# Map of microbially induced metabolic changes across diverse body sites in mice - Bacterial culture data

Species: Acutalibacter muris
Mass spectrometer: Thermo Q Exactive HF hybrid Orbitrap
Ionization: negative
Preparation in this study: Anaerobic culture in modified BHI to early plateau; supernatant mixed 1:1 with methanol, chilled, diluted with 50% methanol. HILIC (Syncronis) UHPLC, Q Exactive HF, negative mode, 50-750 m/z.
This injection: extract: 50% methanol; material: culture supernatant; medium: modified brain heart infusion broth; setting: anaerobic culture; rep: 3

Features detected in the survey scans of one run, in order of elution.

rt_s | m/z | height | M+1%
309 | 375.027 | 1.5e4 | -
309 | 560.208 | 1.4e4 | -
309 | 112.040 | 1.4e4 | -
309 | 358.160 | 1.3e4 | -
309 | 263.999 | 1.1e4 | -
310 | 241.082 | 8.6e4 | 9
310 | 218.066 | 8.1e4 | -
310 | 159.029 | 6.3e4 | -
310 | 390.165 | 4.6e4 | 21
310 | 179.011 | 4.1e4 | -
310 | 370.080 | 4.0e4 | -
310 | 445.153 | 3.8e4 | -
310 | 186.040 | 2.8e4 | -
310 | 441.233 | 2.6e4 | -
310 | 136.909 | 1.9e4 | -
310 | 153.000 | 1.8e4 | -
310 | 276.100 | 1.5e4 | -
310 | 256.081 | 1.3e4 | -
310 | 594.184 | 1.1e4 | -
310 | 557.255 | 1.1e4 | -
310 | 299.062 | 1.1e4 | -
310 | 142.050 | 5.8e4 | -
310 | 562.247 | 4.8e4 | 30
310 | 217.034 | 3.4e4 | -
310 | 290.102 | 2.3e4 | -
310 | 530.236 | 1.7e4 | -
310 | 243.134 | 1.6e4 | -
310 | 157.050 | 1.3e4 | -
311 | 309.101 | 7.4e4 | -
311 | 200.056 | 6.5e4 | 11
311 | 228.798 | 5.4e4 | -
311 | 535.184 | 4.0e4 | 23
311 | 220.027 | 3.3e4 | -
311 | 225.124 | 2.1e4 | -
311 | 97.029 | 1.5e4 | -
311 | 323.977 | 1.4e4 | -
311 | 99.045 | 1.1e4 | -
312 | 322.070 | 4.6e4 | -
312 | 290.033 | 4.0e4 | -
312 | 176.056 | 3.9e4 | -
312 | 207.050 | 3.5e4 | -
312 | 297.048 | 1.8e4 | -
312 | 83.014 | 1.7e4 | -
312 | 294.097 | 1.6e4 | -
312 | 226.799 | 8.5e4 | -
312 | 295.051 | 6.6e4 | -
312 | 319.982 | 6.1e4 | -
312 | 344.090 | 5.1e4 | -
312 | 158.938 | 3.9e4 | -
312 | 405.004 | 3.5e4 | -
312 | 260.074 | 3.3e4 | -
312 | 260.071 | 3.2e4 | -
312 | 358.999 | 3.0e4 | -
312 | 317.033 | 2.4e4 | -
312 | 104.929 | 2.3e4 | -
312 | 404.181 | 2.1e4 | -
312 | 388.117 | 1.4e4 | -
312 | 73.029 | 1.4e4 | -
312 | 386.986 | 1.2e4 | -
312 | 366.072 | 1.2e4 | -
312 | 362.995 | 1.1e4 | -
312 | 541.138 | 1.1e4 | -
313 | 278.979 | 6.2e4 | -
313 | 125.024 | 6.2e4 | -
313 | 95.013 | 5.2e4 | -
313 | 255.071 | 4.4e4 | -
313 | 136.861 | 4.1e4 | -
313 | 293.048 | 4.0e4 | -
313 | 185.027 | 3.3e4 | -
313 | 360.999 | 3.2e4 | -
313 | 544.180 | 2.7e4 | -
313 | 284.124 | 2.3e4 | -
313 | 343.035 | 2.3e4 | -
313 | 136.991 | 2.2e4 | -
313 | 285.144 | 1.8e4 | -
313 | 138.860 | 1.8e4 | -
313 | 412.029 | 1.6e4 | -
313 | 258.006 | 1.4e4 | -
313 | 395.049 | 1.4e4 | -
313 | 309.022 | 1.4e4 | -
313 | 485.259 | 1.4e4 | -
313 | 407.165 | 1.3e4 | -
313 | 353.997 | 1.3e4 | -
313 | 228.054 | 1.2e4 | -
313 | 324.985 | 1.2e4 | -
313 | 410.098 | 1.2e4 | -
313 | 151.947 | 1.1e4 | -
313 | 265.146 | 1.1e4 | -
313 | 196.921 | 1.1e4 | -
313 | 218.959 | 3.9e4 | -
313 | 114.948 | 3.5e4 | -
313 | 397.207 | 2.3e4 | -
313 | 483.244 | 2.0e4 | -
313 | 280.980 | 2.0e4 | -
313 | 277.972 | 1.3e4 | -
313 | 114.989 | 1.2e4 | -
313 | 310.101 | 1.1e4 | -
313 | 107.035 | 1.1e4 | -
314 | 330.111 | 5.5e4 | -
314 | 102.933 | 4.5e4 | -
